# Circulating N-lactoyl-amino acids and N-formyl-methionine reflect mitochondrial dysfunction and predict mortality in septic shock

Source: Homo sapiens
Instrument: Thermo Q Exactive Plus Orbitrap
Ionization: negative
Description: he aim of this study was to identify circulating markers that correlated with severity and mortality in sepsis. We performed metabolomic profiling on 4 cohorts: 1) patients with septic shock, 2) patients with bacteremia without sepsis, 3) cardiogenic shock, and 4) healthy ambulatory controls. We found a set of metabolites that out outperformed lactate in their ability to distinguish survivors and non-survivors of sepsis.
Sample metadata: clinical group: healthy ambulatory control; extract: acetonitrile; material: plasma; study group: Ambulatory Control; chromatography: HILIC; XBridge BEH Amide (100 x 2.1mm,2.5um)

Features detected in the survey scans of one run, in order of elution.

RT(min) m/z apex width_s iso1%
7.00 709.050 5.0e4 14 -
7.00 90.028 4.8e4 462 -
7.00 725.018 4.3e4 11 -
7.00 521.035 3.6e4 8 -
7.00 80.012 3.5e4 83 -
7.00 696.017 2.7e4 20 72
7.02 94.981 3.7e5 6 -
7.02 91.030 2.3e5 10 -
7.02 455.007 8.5e4 64 -
7.02 283.264 7.7e4 218 -
7.02 427.008 7.5e4 20 -
7.02 191.052 6.7e4 14 -
7.02 191.057 6.0e4 13 -
7.02 731.032 3.6e4 16 -
7.02 763.062 2.9e4 7 -
7.04 87.009 5.6e5 26 6
7.04 448.989 1.2e5 25 -
7.04 307.151 8.2e4 6 -
7.04 313.172 7.2e4 7 -
7.04 515.018 5.5e4 25 -
7.04 680.050 3.0e4 24 -
7.04 785.044 3.0e4 13 -
7.06 342.000 7.2e5 24 -
7.06 73.030 5.1e5 21 -
7.06 240.020 2.7e5 24 -
7.06 191.107 1.5e5 7 -
7.06 253.032 5.7e4 25 -
7.06 569.054 4.9e4 9 -
7.06 261.073 3.9e4 25 -
7.06 591.037 3.7e4 6 -
7.06 470.971 3.2e4 25 -
7.06 597.054 3.0e4 17 -
7.06 368.985 2.7e4 24 -
7.08 96.009 1.2e5 293 -
7.08 190.929 1.1e5 13 -
7.08 553.089 4.2e4 10 -
7.08 575.071 3.6e4 15 -
7.08 190.985 3.2e4 12 -
7.10 320.062 1.3e5 6 -
7.10 344.013 5.9e4 22 -
